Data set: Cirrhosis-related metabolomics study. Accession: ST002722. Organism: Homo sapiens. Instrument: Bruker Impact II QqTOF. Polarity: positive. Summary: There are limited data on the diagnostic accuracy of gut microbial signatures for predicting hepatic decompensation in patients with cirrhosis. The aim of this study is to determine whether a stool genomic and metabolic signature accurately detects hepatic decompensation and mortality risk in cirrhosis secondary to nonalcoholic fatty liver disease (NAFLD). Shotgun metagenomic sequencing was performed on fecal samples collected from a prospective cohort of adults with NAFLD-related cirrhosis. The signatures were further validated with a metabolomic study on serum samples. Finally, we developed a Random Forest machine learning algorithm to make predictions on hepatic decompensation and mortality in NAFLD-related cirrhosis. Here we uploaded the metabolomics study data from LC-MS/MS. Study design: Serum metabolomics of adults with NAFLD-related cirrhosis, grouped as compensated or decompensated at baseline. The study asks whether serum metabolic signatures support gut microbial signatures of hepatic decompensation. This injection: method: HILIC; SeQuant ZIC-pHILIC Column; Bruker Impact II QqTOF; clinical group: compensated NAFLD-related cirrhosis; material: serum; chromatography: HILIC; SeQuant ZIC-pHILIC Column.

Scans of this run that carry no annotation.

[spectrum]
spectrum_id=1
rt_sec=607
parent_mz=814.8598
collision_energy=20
|| mass/charge || Relative intensity ||
|| 814.8678 || 100 ||
|| 814.3572 || 84 ||

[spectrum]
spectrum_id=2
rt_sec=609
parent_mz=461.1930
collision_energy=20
|| mass/charge || Relative intensity ||
|| 315.1149 || 100 ||
|| 147.0770 || 49 ||
|| 169.0606 || 36 ||

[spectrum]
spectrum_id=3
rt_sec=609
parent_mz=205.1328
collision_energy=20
|| mass/charge || Relative intensity ||
|| 85.0286 || 100 ||
|| 84.0438 || 28 ||

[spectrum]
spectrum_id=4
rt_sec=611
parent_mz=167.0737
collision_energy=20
|| mass/charge || Relative intensity ||
|| 105.0375 || 100 ||
|| 124.0875 || 85 ||
|| 87.0272 || 22 ||

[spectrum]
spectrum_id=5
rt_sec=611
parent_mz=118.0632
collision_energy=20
|| mass/charge || Relative intensity ||
|| 74.0608 || 100 ||

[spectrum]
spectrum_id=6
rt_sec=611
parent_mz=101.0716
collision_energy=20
|| mass/charge || Relative intensity ||
|| 84.0450 || 100 ||

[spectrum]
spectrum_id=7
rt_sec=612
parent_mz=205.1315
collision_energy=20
|| mass/charge || Relative intensity ||
|| 85.0289 || 100 ||

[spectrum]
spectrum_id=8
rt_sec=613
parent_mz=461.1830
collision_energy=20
|| mass/charge || Relative intensity ||
|| 315.1157 || 100 ||
|| 147.0782 || 45 ||

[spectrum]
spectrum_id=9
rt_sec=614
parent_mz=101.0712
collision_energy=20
|| mass/charge || Relative intensity ||
|| 84.0446 || 100 ||

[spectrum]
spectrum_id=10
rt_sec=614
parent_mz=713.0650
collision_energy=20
|| mass/charge || Relative intensity ||
|| 338.0505 || 100 ||
|| 340.0476 || 82 ||
|| 446.0546 || 53 ||
|| 499.0582 || 49 ||
|| 393.0517 || 43 ||
|| 179.0421 || 38 ||
|| 501.0548 || 35 ||
|| 336.0529 || 35 ||
|| 444.0580 || 35 ||
|| 177.0450 || 31 ||
|| 391.0547 || 31 ||
|| 342.0444 || 30 ||
|| 448.0524 || 26 ||
|| 497.0619 || 24 ||
|| 395.0484 || 15 ||
|| 285.0483 || 13 ||
|| 71.0373 || 13 ||
|| 503.0524 || 13 ||
|| 553.0613 || 12 ||
|| 88.0639 || 10 ||
|| 181.0389 || 10 ||
|| 552.0607 || 9 ||
|| 287.0437 || 9 ||
|| 339.0478 || 9 ||
|| 554.0613 || 9 ||
|| 442.0612 || 8 ||
|| 392.0535 || 8 ||
|| 389.0567 || 7 ||
|| 445.0555 || 7 ||
|| 551.0638 || 7 ||
|| 447.0523 || 7 ||
|| 450.0498 || 7 ||
|| 283.0494 || 6 ||
|| 73.0343 || 5 ||
|| 394.0467 || 5 ||
|| 341.0455 || 5 ||

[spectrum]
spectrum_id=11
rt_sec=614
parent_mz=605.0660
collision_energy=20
|| mass/charge || Relative intensity ||
|| 169.0574 || 100 ||
|| 315.1136 || 90 ||

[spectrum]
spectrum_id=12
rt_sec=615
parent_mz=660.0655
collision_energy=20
|| mass/charge || Relative intensity ||
|| 338.0514 || 100 ||
